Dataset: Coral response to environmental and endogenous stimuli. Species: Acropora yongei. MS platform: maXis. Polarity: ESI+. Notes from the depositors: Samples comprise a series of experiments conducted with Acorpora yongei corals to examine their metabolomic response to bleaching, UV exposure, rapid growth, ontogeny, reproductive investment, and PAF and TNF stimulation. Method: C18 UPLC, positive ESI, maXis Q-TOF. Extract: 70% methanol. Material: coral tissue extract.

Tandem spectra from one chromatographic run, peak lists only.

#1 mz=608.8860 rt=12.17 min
M/Z | Rel. Int.
----- | -----
116.054 | 6
158.966 | 13
200.954 | 100
202.994 | 7
211.095 | 8
215.066 | 7
223.095 | 7
226.952 | 29
226.988 | 7
243.939 | 9
265.966 | 14
268.937 | 7
270.979 | 23
271.047 | 7
336.922 | 14
362.105 | 9
369.210 | 7
387.178 | 9
449.967 | 6
516.453 | 7
540.354 | 12
606.395 | 7

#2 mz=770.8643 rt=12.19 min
M/Z | Rel. Int.
----- | -----
158.968 | 15
200.953 | 7
226.953 | 100
227.216 | 4
227.962 | 7
261.094 | 5
294.945 | 15
295.958 | 5
362.927 | 40
430.913 | 24
431.918 | 6
502.881 | 4
701.416 | 4
747.052 | 4

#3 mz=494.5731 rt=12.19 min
M/Z | Rel. Int.
----- | -----
129.988 | 48
158.970 | 100
159.968 | 39
200.955 | 44
226.954 | 46
230.057 | 40
237.119 | 46
242.287 | 59
242.990 | 32
282.873 | 36
305.201 | 38
329.250 | 37
357.154 | 50
359.214 | 37
362.014 | 33
395.157 | 41
409.213 | 55
428.382 | 44
447.273 | 42
481.286 | 41
488.974 | 45
491.556 | 38

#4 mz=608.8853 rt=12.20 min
M/Z | Rel. Int.
----- | -----
132.988 | 10
135.005 | 16
136.008 | 9
158.967 | 28
162.135 | 8
175.124 | 9
200.953 | 100
202.991 | 9
226.952 | 26
260.950 | 7
262.940 | 8
265.958 | 11
270.980 | 24
301.212 | 7
310.940 | 7
336.923 | 24
338.968 | 7
354.102 | 9
378.917 | 10
575.890 | 11
585.158 | 8
606.905 | 8

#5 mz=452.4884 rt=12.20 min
M/Z | Rel. Int.
----- | -----
164.993 | 13
201.209 | 10
203.914 | 7
221.114 | 8
228.237 | 12
229.240 | 13
247.134 | 9
256.274 | 11
287.123 | 10
298.920 | 8
301.147 | 12
306.287 | 10
320.983 | 9
365.137 | 8
371.167 | 10
383.300 | 9
386.188 | 10
411.204 | 11
436.485 | 7
448.415 | 6
450.250 | 11
452.483 | 100

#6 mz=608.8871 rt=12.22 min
M/Z | Rel. Int.
----- | -----
120.000 | 8
129.990 | 8
135.004 | 33
157.848 | 9
158.961 | 11
197.984 | 8
200.954 | 100
226.954 | 20
228.963 | 7
265.962 | 7
270.981 | 44
320.829 | 8
330.859 | 11
336.932 | 21
337.242 | 8
362.920 | 9
363.159 | 8
378.920 | 9
430.906 | 9
460.779 | 10
592.881 | 8
607.370 | 9

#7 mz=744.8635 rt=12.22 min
M/Z | Rel. Int.
----- | -----
129.990 | 19
135.005 | 39
158.965 | 37
197.973 | 16
200.952 | 89
226.954 | 63
234.894 | 17
241.043 | 16
241.169 | 17
265.964 | 56
270.980 | 82
294.948 | 18
336.923 | 100
338.973 | 19
380.940 | 20
402.984 | 19
404.919 | 39
446.910 | 18
472.697 | 17
472.910 | 29
668.660 | 18
694.838 | 23

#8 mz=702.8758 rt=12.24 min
M/Z | Rel. Int.
----- | -----
158.964 | 16
160.961 | 5
226.953 | 100
227.955 | 6
228.956 | 6
294.938 | 15
295.951 | 5
362.928 | 25
430.919 | 15

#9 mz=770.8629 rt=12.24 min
M/Z | Rel. Int.
----- | -----
153.047 | 5
158.967 | 13
184.075 | 6
187.037 | 4
226.953 | 100
270.975 | 6
294.863 | 5
294.941 | 18
319.170 | 6
337.195 | 4
338.962 | 4
362.927 | 52
363.932 | 4
364.936 | 6
366.032 | 6
430.912 | 36
437.883 | 4
498.892 | 4
566.877 | 7
567.913 | 4
727.153 | 5
756.815 | 4

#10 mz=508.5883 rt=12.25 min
M/Z | Rel. Int.
----- | -----
129.988 | 60
135.003 | 58
174.942 | 59
175.034 | 65
175.957 | 84
196.963 | 81
200.956 | 73
226.949 | 100
239.966 | 79
243.937 | 60
244.974 | 59
270.968 | 50
280.152 | 60
298.930 | 55
301.057 | 70
364.928 | 58
371.167 | 87
416.280 | 58
432.296 | 62
469.337 | 52
502.707 | 85
506.571 | 65

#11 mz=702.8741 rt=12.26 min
M/Z | Rel. Int.
----- | -----
142.960 | 4
158.964 | 14
226.952 | 100
227.956 | 16
294.941 | 39
336.986 | 5
362.928 | 28
363.925 | 6
430.915 | 13
479.204 | 5
487.430 | 5
570.860 | 4
699.387 | 4

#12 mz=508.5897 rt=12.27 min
M/Z | Rel. Int.
----- | -----
135.007 | 100
135.060 | 45
158.967 | 40
162.949 | 49
200.946 | 43
209.078 | 35
213.068 | 53
226.954 | 65
230.921 | 45
246.105 | 45
251.126 | 46
252.974 | 64
271.315 | 39
308.858 | 43
309.156 | 41
370.155 | 37
371.158 | 54
371.185 | 45
474.806 | 41
479.244 | 43
501.364 | 43
506.260 | 36

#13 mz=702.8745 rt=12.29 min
M/Z | Rel. Int.
----- | -----
129.986 | 5
135.003 | 7
158.963 | 10
200.955 | 4
226.953 | 100
227.955 | 8
270.976 | 4
281.102 | 4
294.940 | 16
362.408 | 4
362.929 | 25
363.936 | 5
430.917 | 21

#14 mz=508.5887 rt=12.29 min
M/Z | Rel. Int.
----- | -----
135.002 | 59
158.961 | 83
213.964 | 53
226.946 | 100
230.927 | 36
236.908 | 36
237.043 | 42
240.922 | 58
256.299 | 47
265.957 | 44
284.338 | 60
320.915 | 56
336.914 | 58
336.943 | 65
422.819 | 37
425.319 | 41
433.372 | 53
438.233 | 40
478.274 | 58
505.334 | 47
505.679 | 44
506.547 | 37

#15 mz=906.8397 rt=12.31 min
M/Z | Rel. Int.
----- | -----
158.965 | 21
221.976 | 11
226.954 | 100
245.042 | 11
294.941 | 25
312.985 | 11
362.926 | 95
391.971 | 12
411.446 | 12
430.916 | 97
431.922 | 23
469.921 | 16
498.905 | 65
500.960 | 11
566.883 | 30
568.902 | 10
634.879 | 18
659.869 | 13
702.842 | 14
702.875 | 11
770.857 | 18
838.825 | 12

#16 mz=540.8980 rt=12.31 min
M/Z | Rel. Int.
----- | -----
129.995 | 14
132.971 | 10
132.991 | 9
135.002 | 17
136.013 | 14
158.976 | 15
167.184 | 8
197.983 | 13
200.954 | 100
203.025 | 13
226.953 | 29
265.963 | 11
268.967 | 10
270.976 | 22
296.057 | 11
353.871 | 8
362.920 | 12
512.914 | 15
523.269 | 8
538.275 | 10
538.534 | 9
538.617 | 13

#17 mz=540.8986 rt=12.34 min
M/Z | Rel. Int.
----- | -----
129.986 | 30
135.004 | 58
136.008 | 13
158.966 | 22
200.955 | 100
200.984 | 15
201.961 | 16
221.144 | 10
226.954 | 34
242.944 | 15
247.159 | 15
265.953 | 10
268.941 | 10
270.977 | 52
300.915 | 19
336.921 | 13
362.920 | 13
498.232 | 11
498.841 | 12
503.443 | 10
538.589 | 11
539.347 | 16

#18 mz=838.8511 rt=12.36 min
M/Z | Rel. Int.
----- | -----
158.968 | 13
216.917 | 6
226.952 | 60
268.931 | 6
270.985 | 8
294.938 | 20
336.913 | 7
354.267 | 6
362.928 | 100
363.928 | 9
364.928 | 5
430.914 | 85
430.964 | 5
431.916 | 16
432.910 | 5
488.868 | 6
498.901 | 33
566.889 | 16
567.496 | 7
567.896 | 6
702.861 | 5
748.086 | 5

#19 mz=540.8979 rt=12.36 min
M/Z | Rel. Int.
----- | -----
129.994 | 24
131.988 | 11
133.001 | 16
135.006 | 14
137.052 | 12
158.964 | 11
200.954 | 100
201.955 | 13
202.991 | 14
226.954 | 22
244.977 | 17
265.971 | 13
266.974 | 15
267.972 | 14
270.975 | 14
288.883 | 12
333.100 | 10
352.016 | 12
402.006 | 12
460.723 | 16
538.390 | 12
539.287 | 12

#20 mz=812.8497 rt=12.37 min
M/Z | Rel. Int.
----- | -----
120.083 | 9
148.121 | 11
150.131 | 100
151.140 | 10
158.966 | 14
226.925 | 10
226.954 | 29
336.925 | 15
362.930 | 14
404.914 | 13
406.954 | 14
430.923 | 16
472.907 | 20
473.896 | 10
474.940 | 17
537.933 | 19
540.888 | 15
542.938 | 9
583.883 | 9
608.881 | 16
610.921 | 10
809.714 | 9

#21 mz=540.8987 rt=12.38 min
M/Z | Rel. Int.
----- | -----
90.979 | 13
123.042 | 12
129.987 | 14
135.003 | 52
158.967 | 14
175.007 | 15
179.104 | 10
197.978 | 12
200.952 | 100
201.965 | 10
204.032 | 11
226.950 | 10
268.933 | 12
269.969 | 11
270.980 | 11
339.195 | 15
360.077 | 10
362.017 | 10
400.848 | 11
430.908 | 10
496.335 | 11
538.638 | 14

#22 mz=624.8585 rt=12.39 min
M/Z | Rel. Int.
----- | -----
129.985 | 14
135.004 | 15
137.009 | 18
158.968 | 40
176.065 | 17
200.951 | 51
216.923 | 41
218.924 | 18
226.951 | 100
270.977 | 26
294.940 | 17
336.923 | 18
340.358 | 17
362.928 | 24
370.893 | 18
394.427 | 18
409.239 | 16
420.900 | 16
430.904 | 15
501.893 | 17
554.864 | 17
622.431 | 16

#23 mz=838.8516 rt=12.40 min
M/Z | Rel. Int.
----- | -----
158.965 | 19
158.990 | 7
161.914 | 6
226.951 | 81
227.947 | 7
270.977 | 9
289.223 | 6
294.936 | 17
336.938 | 7
362.926 | 58
363.927 | 14
430.912 | 100
430.982 | 7
431.920 | 6
432.938 | 16
498.905 | 28
499.913 | 9
550.821 | 6
566.892 | 16
634.889 | 6
635.884 | 9
729.900 | 8

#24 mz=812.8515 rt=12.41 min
M/Z | Rel. Int.
----- | -----
117.060 | 17
150.128 | 100
151.133 | 14
191.105 | 14
200.954 | 16
226.951 | 48
227.960 | 14
270.973 | 31
336.925 | 21
362.931 | 21
363.981 | 25
401.930 | 16
404.918 | 19
433.925 | 14
472.897 | 35
476.936 | 15
493.882 | 14
542.019 | 17
566.885 | 20
608.879 | 21
675.814 | 18
725.879 | 15

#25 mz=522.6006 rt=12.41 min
M/Z | Rel. Int.
----- | -----
135.000 | 13
158.966 | 15
162.048 | 15
200.948 | 20
221.116 | 15
226.946 | 12
250.120 | 12
270.987 | 12
271.905 | 12
291.176 | 11
324.940 | 13
340.186 | 12
362.926 | 11
377.267 | 24
390.862 | 9
391.091 | 12
520.317 | 8
520.590 | 8
522.597 | 100

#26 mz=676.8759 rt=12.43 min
M/Z | Rel. Int.
----- | -----
158.964 | 42
200.954 | 42
226.954 | 17
265.990 | 15
266.972 | 16
270.984 | 26
336.929 | 100
336.971 | 17
338.958 | 21
362.929 | 22
401.941 | 17
404.912 | 75
405.909 | 15
406.134 | 16
406.953 | 30
447.992 | 24
472.905 | 44
512.831 | 16
540.887 | 29
542.933 | 17
606.898 | 16
674.616 | 16

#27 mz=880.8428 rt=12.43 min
M/Z | Rel. Int.
----- | -----
158.962 | 39
200.961 | 25
215.130 | 20
217.112 | 30
226.953 | 100
270.979 | 32
294.934 | 27
336.926 | 38
362.925 | 34
406.954 | 37
430.908 | 30
432.919 | 20
459.932 | 25
472.896 | 80
473.920 | 21
474.938 | 33
502.893 | 21
540.885 | 24
541.887 | 27
608.871 | 56
624.836 | 24
676.866 | 26

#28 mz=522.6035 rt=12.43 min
M/Z | Rel. Int.
----- | -----
158.968 | 100
200.955 | 70
201.005 | 67
203.030 | 39
208.874 | 41
216.931 | 40
226.951 | 79
238.113 | 40
252.968 | 53
270.332 | 65
270.977 | 49
298.912 | 46
299.921 | 39
350.240 | 53
398.406 | 41
457.256 | 50
464.506 | 50
477.280 | 49
478.664 | 43
518.390 | 62
520.578 | 62
520.621 | 46

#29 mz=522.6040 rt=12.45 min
M/Z | Rel. Int.
----- | -----
110.905 | 8
135.003 | 9
158.970 | 8
162.936 | 6
178.896 | 7
200.960 | 5
226.954 | 18
233.033 | 7
270.320 | 12
299.918 | 5
317.210 | 5
344.849 | 6
367.914 | 6
413.263 | 5
455.330 | 7
479.143 | 5
481.249 | 6
490.823 | 8
507.419 | 7
517.515 | 9
520.576 | 13
522.599 | 100

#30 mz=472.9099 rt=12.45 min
M/Z | Rel. Int.
----- | -----
129.992 | 11
135.004 | 100
136.005 | 12
174.950 | 10
200.954 | 49
203.059 | 15
209.084 | 13
219.053 | 13
224.974 | 13
226.949 | 12
235.131 | 12
267.128 | 10
270.990 | 14
276.830 | 12
282.210 | 16
301.201 | 12
330.171 | 10
398.295 | 9
456.193 | 12
471.269 | 11
471.323 | 14
471.360 | 12

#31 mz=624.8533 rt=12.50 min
M/Z | Rel. Int.
----- | -----
129.986 | 17
135.002 | 25
151.128 | 20
158.967 | 29
159.966 | 24
174.976 | 21
200.951 | 41
216.926 | 56
226.952 | 100
227.954 | 22
229.831 | 15
258.906 | 16
270.978 | 23
298.920 | 16
311.301 | 20
312.304 | 21
326.911 | 23
394.876 | 17
395.382 | 23
430.895 | 22
542.851 | 16
554.852 | 23

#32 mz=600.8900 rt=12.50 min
M/Z | Rel. Int.
----- | -----
90.973 | 10
158.963 | 34
200.953 | 19
216.923 | 10
217.081 | 11
226.953 | 100
227.961 | 12
258.922 | 12
291.113 | 11
294.938 | 11
295.961 | 15
327.098 | 9
336.931 | 10
362.930 | 30
363.937 | 10
424.887 | 10
430.912 | 13
462.879 | 10
498.898 | 25
500.487 | 11
570.879 | 14
598.375 | 11

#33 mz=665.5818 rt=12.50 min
M/Z | Rel. Int.
----- | -----
158.965 | 36
181.081 | 19
195.099 | 20
200.961 | 22
226.953 | 100
237.150 | 16
242.934 | 16
244.961 | 21
264.932 | 17
265.963 | 31
310.954 | 17
352.894 | 16
362.928 | 19
363.933 | 20
431.939 | 19
446.911 | 18
474.971 | 18
508.807 | 17
547.326 | 21
556.863 | 17
644.611 | 16
663.637 | 18

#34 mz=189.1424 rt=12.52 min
M/Z | Rel. Int.
----- | -----
108.909 | 5
119.071 | 12
129.064 | 10
131.061 | 8
132.082 | 16
133.092 | 10
134.099 | 100
134.127 | 10
135.102 | 12
147.094 | 12
149.123 | 12
150.126 | 16
158.096 | 12
159.086 | 11
159.103 | 6
174.119 | 12
175.141 | 14
187.124 | 9

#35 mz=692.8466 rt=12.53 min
M/Z | Rel. Int.
----- | -----
135.007 | 30
158.964 | 29
200.952 | 14
216.923 | 17
226.951 | 100
227.961 | 17
243.940 | 13
270.980 | 42
279.982 | 11
281.957 | 12
336.926 | 14
349.202 | 14
354.891 | 11
362.927 | 21
376.855 | 12
404.918 | 13
420.889 | 12
430.909 | 24
474.937 | 14
494.561 | 15
556.489 | 12
557.870 | 12

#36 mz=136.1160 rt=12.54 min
M/Z | Rel. Int.
----- | -----
92.051 | 5
93.077 | 5
94.069 | 5
104.054 | 5
105.057 | 13
106.067 | 14
107.073 | 9
108.079 | 5
115.055 | 5
118.064 | 5
119.060 | 4
119.080 | 6
120.084 | 50
120.922 | 4
121.090 | 100
122.096 | 7
134.097 | 20
136.113 | 60

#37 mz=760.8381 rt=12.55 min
M/Z | Rel. Int.
----- | -----
90.981 | 19
135.007 | 17
151.140 | 16
200.951 | 18
226.952 | 100
227.958 | 17
286.970 | 19
294.942 | 30
335.268 | 16
336.926 | 46
352.901 | 45
354.951 | 18
362.929 | 17
405.917 | 27
421.910 | 22
422.889 | 31
438.857 | 16
472.898 | 26
522.585 | 17
541.937 | 17
572.870 | 20
640.861 | 17

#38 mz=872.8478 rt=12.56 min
M/Z | Rel. Int.
----- | -----
158.969 | 18
226.954 | 100
227.952 | 16
362.925 | 14
394.899 | 17
420.884 | 15
430.913 | 40
464.917 | 33
472.900 | 14
498.910 | 15
573.146 | 15
598.890 | 14
600.837 | 16
603.188 | 14
605.892 | 15
634.875 | 22
667.836 | 17
740.819 | 15
746.268 | 14
787.884 | 13
804.551 | 16
831.972 | 14

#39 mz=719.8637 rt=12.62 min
M/Z | Rel. Int.
----- | -----
135.004 | 15
158.966 | 36
200.955 | 28
224.971 | 14
226.953 | 100
242.933 | 27
294.936 | 16
311.002 | 13
378.910 | 25
379.932 | 18
396.878 | 15
404.907 | 13
416.851 | 14
418.841 | 17
430.913 | 13
448.940 | 14
451.203 | 15
530.846 | 14
550.835 | 13
571.902 | 14
714.775 | 13
717.560 | 13

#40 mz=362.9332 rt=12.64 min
M/Z | Rel. Int.
----- | -----
90.980 | 21
104.972 | 9
109.106 | 11
123.081 | 6
132.086 | 7
137.129 | 10
158.965 | 100
159.966 | 11
162.051 | 11
179.144 | 17
181.156 | 6
226.953 | 15
230.057 | 25
237.110 | 8
246.065 | 5
261.194 | 5
305.218 | 8
307.224 | 5
317.133 | 8
325.369 | 10
331.265 | 8
346.208 | 6

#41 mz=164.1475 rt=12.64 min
M/Z | Rel. Int.
----- | -----
52.961 | 12
93.073 | 12
94.067 | 10
104.054 | 14
106.065 | 12
107.076 | 11
109.056 | 15
119.076 | 13
120.081 | 32
121.090 | 21
124.078 | 9
134.097 | 100
134.137 | 11
135.106 | 89
136.108 | 20
137.113 | 9
146.094 | 11
149.122 | 25
150.129 | 12
153.082 | 10
162.105 | 11
164.145 | 20

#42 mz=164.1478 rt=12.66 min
M/Z | Rel. Int.
----- | -----
94.063 | 13
105.058 | 12
106.066 | 11
107.068 | 11
110.062 | 13
117.071 | 15
118.066 | 10
119.091 | 11
120.085 | 25
122.096 | 12
132.082 | 13
133.088 | 13
134.098 | 89
135.106 | 100
136.109 | 42
147.104 | 15
148.113 | 38
149.121 | 26
150.129 | 10
162.127 | 10
162.163 | 16
164.146 | 31

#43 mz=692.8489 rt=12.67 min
M/Z | Rel. Int.
----- | -----
143.069 | 15
158.969 | 28
159.968 | 17
216.922 | 24
218.921 | 14
226.954 | 100
254.112 | 15
270.977 | 25
283.979 | 16
294.942 | 22
321.240 | 16
336.940 | 14
362.921 | 39
364.940 | 17
385.280 | 34
386.282 | 14
421.909 | 15
447.922 | 16
559.042 | 19
690.298 | 15
691.164 | 22
691.203 | 20

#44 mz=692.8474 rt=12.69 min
M/Z | Rel. Int.
----- | -----
135.003 | 14
135.040 | 13
150.976 | 19
158.967 | 39
200.953 | 18
216.922 | 31
226.953 | 100
265.960 | 20
268.957 | 14
270.976 | 13
285.927 | 14
329.265 | 16
336.926 | 25
349.947 | 14
354.976 | 15
362.924 | 47
404.920 | 14
420.893 | 19
422.884 | 16
487.923 | 14
502.876 | 22
570.862 | 26

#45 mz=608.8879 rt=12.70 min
M/Z | Rel. Int.
----- | -----
129.990 | 10
135.003 | 14
158.964 | 12
172.124 | 8
200.955 | 100
201.959 | 10
203.022 | 9
226.950 | 20
243.946 | 8
244.967 | 10
265.963 | 13
270.978 | 14
280.995 | 8
298.920 | 10
311.930 | 9
336.926 | 19
342.894 | 9
355.069 | 8
401.260 | 9
412.884 | 9
539.832 | 8
577.395 | 10

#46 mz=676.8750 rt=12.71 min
M/Z | Rel. Int.
----- | -----
200.956 | 21
226.951 | 50
227.962 | 16
228.962 | 18
265.961 | 13
268.958 | 16
270.979 | 21
276.935 | 13
336.929 | 100
337.933 | 14
353.268 | 16
362.929 | 14
367.266 | 13
391.143 | 17
396.851 | 15
401.929 | 16
404.914 | 41
406.965 | 14
472.904 | 35
474.944 | 20
518.944 | 13
540.888 | 34

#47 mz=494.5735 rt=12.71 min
M/Z | Rel. Int.
----- | -----
121.062 | 11
123.043 | 11
135.002 | 10
158.966 | 19
172.119 | 9
195.093 | 8
196.123 | 14
213.115 | 11
216.932 | 11
228.042 | 11
242.934 | 8
270.316 | 12
362.014 | 10
372.014 | 10
376.067 | 9
381.284 | 9
382.295 | 13
385.199 | 9
414.872 | 9
423.109 | 9
478.486 | 10
494.568 | 100

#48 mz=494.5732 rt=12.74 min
M/Z | Rel. Int.
----- | -----
132.985 | 46
150.134 | 35
158.964 | 30
226.950 | 100
231.942 | 25
270.320 | 27
271.112 | 46
271.312 | 41
271.975 | 34
272.901 | 37
289.899 | 25
307.165 | 25
350.968 | 23
357.143 | 24
358.148 | 31
361.205 | 22
362.034 | 24
362.079 | 41
385.180 | 31
427.283 | 37
429.330 | 46
492.572 | 59

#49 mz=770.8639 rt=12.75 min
M/Z | Rel. Int.
----- | -----
158.970 | 12
224.105 | 6
226.954 | 100
227.955 | 8
228.962 | 8
270.975 | 6
291.215 | 6
294.942 | 8
295.945 | 5
330.194 | 5
362.926 | 54
363.930 | 7
365.926 | 5
430.915 | 30
431.916 | 8
498.900 | 9
566.879 | 5
576.392 | 7
582.894 | 5
634.888 | 5
637.558 | 5
768.677 | 5

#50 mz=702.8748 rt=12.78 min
M/Z | Rel. Int.
----- | -----
158.964 | 16
226.953 | 100
294.941 | 15
362.926 | 36
363.932 | 6
430.916 | 16
431.811 | 4
475.904 | 4
502.891 | 4

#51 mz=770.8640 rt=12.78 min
M/Z | Rel. Int.
----- | -----
158.966 | 15
184.079 | 5
226.911 | 5
226.954 | 100
227.958 | 15
294.940 | 28
336.936 | 4
347.286 | 4
362.927 | 58
364.932 | 4
430.917 | 45
431.921 | 6
498.897 | 10
499.920 | 5
672.949 | 5
715.070 | 4

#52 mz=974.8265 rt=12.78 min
M/Z | Rel. Int.
----- | -----
90.973 | 14
135.058 | 14
158.966 | 24
226.955 | 49
270.003 | 11
270.983 | 14
294.932 | 16
309.139 | 12
329.210 | 11
362.926 | 58
363.926 | 14
430.916 | 100
472.905 | 11
498.905 | 59
558.849 | 11
566.889 | 96
573.166 | 11
581.246 | 13
634.869 | 39
703.870 | 20
769.780 | 15
770.833 | 27

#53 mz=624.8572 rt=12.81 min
M/Z | Rel. Int.
----- | -----
106.951 | 10
158.968 | 32
191.059 | 13
200.954 | 14
216.925 | 50
226.953 | 100
228.957 | 13
256.963 | 11
265.957 | 12
270.975 | 24
285.921 | 15
287.977 | 13
336.931 | 19
341.360 | 13
352.911 | 23
353.197 | 11
354.890 | 12
410.926 | 12
472.914 | 11
507.323 | 13
546.866 | 13
622.611 | 11

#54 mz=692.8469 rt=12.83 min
M/Z | Rel. Int.
----- | -----
135.001 | 16
158.965 | 24
176.972 | 14
217.049 | 14
218.917 | 21
226.954 | 100
226.991 | 15
227.952 | 16
265.979 | 14
270.979 | 25
281.937 | 15
294.942 | 17
350.099 | 14
352.950 | 17
354.903 | 15
362.926 | 24
404.924 | 24
422.894 | 15
488.881 | 14
494.915 | 19
502.872 | 14
608.803 | 14

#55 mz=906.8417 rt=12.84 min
M/Z | Rel. Int.
----- | -----
158.965 | 10
226.952 | 100
294.941 | 14
362.928 | 69
364.937 | 8
430.916 | 77
431.919 | 15
432.922 | 13
488.881 | 12
496.878 | 8
498.897 | 61
499.902 | 15
556.864 | 8
566.898 | 26
567.884 | 13
587.152 | 8
608.881 | 9
616.813 | 10
631.270 | 8
634.883 | 20
659.341 | 9
702.864 | 21

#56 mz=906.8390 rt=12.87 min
M/Z | Rel. Int.
----- | -----
200.948 | 15
226.955 | 55
227.960 | 19
362.924 | 30
430.910 | 24
433.308 | 13
498.901 | 20
566.888 | 100
567.885 | 19
568.903 | 13
571.269 | 13
582.847 | 15
634.878 | 57
635.877 | 21
639.787 | 13
702.861 | 32
768.888 | 15
770.850 | 30
798.807 | 13
805.311 | 17
837.605 | 16
838.820 | 22

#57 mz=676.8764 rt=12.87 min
M/Z | Rel. Int.
----- | -----
200.952 | 12
226.945 | 40
242.929 | 15
265.958 | 12
266.965 | 12
268.969 | 13
270.980 | 34
280.147 | 13
325.050 | 14
336.926 | 100
337.983 | 11
369.151 | 12
379.916 | 20
401.939 | 24
404.908 | 58
430.907 | 21
447.907 | 15
470.949 | 12
472.900 | 15
474.937 | 34
540.894 | 18
608.878 | 12

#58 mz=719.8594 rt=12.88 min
M/Z | Rel. Int.
----- | -----
147.079 | 21
158.967 | 31
200.951 | 34
226.951 | 100
242.921 | 25
243.943 | 16
244.979 | 20
310.944 | 18
359.159 | 15
362.928 | 23
379.920 | 14
380.958 | 14
381.290 | 14
401.929 | 16
430.904 | 24
447.911 | 15
460.935 | 14
498.906 | 16
523.326 | 18
530.878 | 18
563.112 | 14
661.431 | 15

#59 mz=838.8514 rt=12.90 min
M/Z | Rel. Int.
----- | -----
90.990 | 8
158.967 | 14
197.116 | 8
226.952 | 85
227.959 | 10
230.023 | 7
294.938 | 23
362.926 | 100
363.929 | 7
364.935 | 8
430.698 | 7
430.913 | 96
431.912 | 11
432.924 | 7
496.766 | 6
498.902 | 21
566.130 | 6
566.885 | 16
634.944 | 10
636.977 | 6
702.873 | 10
836.437 | 6

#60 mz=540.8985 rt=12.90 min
M/Z | Rel. Int.
----- | -----
103.102 | 7
129.987 | 17
135.002 | 16
158.965 | 25
200.952 | 100
201.954 | 15
221.042 | 8
226.951 | 30
265.962 | 10
266.963 | 9
270.978 | 42
327.233 | 8
332.968 | 9
336.929 | 25
338.923 | 11
341.060 | 9
348.870 | 9
375.908 | 8
392.162 | 10
430.896 | 8
447.899 | 9
539.340 | 14

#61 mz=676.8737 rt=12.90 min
M/Z | Rel. Int.
----- | -----
135.007 | 16
158.966 | 26
200.950 | 30
226.950 | 48
242.915 | 19
252.164 | 16
265.964 | 25
270.980 | 33
273.881 | 18
336.929 | 100
337.925 | 16
363.924 | 15
402.005 | 16
404.917 | 25
405.921 | 16
406.960 | 38
430.912 | 26
447.794 | 16
472.899 | 39
608.872 | 17
625.004 | 16
642.438 | 16

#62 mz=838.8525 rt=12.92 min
M/Z | Rel. Int.
----- | -----
158.960 | 9
216.926 | 10
226.952 | 79
227.955 | 8
242.941 | 6
294.941 | 18
362.928 | 67
363.923 | 7
366.897 | 6
394.884 | 6
422.901 | 5
430.915 | 100
431.917 | 8
437.200 | 7
498.903 | 34
505.867 | 6
513.766 | 6
538.973 | 6
566.890 | 10
634.876 | 7
637.839 | 6
770.840 | 5

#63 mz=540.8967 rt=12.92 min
M/Z | Rel. Int.
----- | -----
106.953 | 9
129.988 | 11
133.989 | 12
135.005 | 49
158.965 | 21
199.980 | 9
200.954 | 100
226.953 | 47
235.138 | 9
265.967 | 19
268.948 | 10
270.977 | 27
271.070 | 11
288.910 | 10
298.910 | 9
309.174 | 10
352.883 | 9
416.854 | 14
500.309 | 10
505.339 | 11
520.337 | 14
539.347 | 12
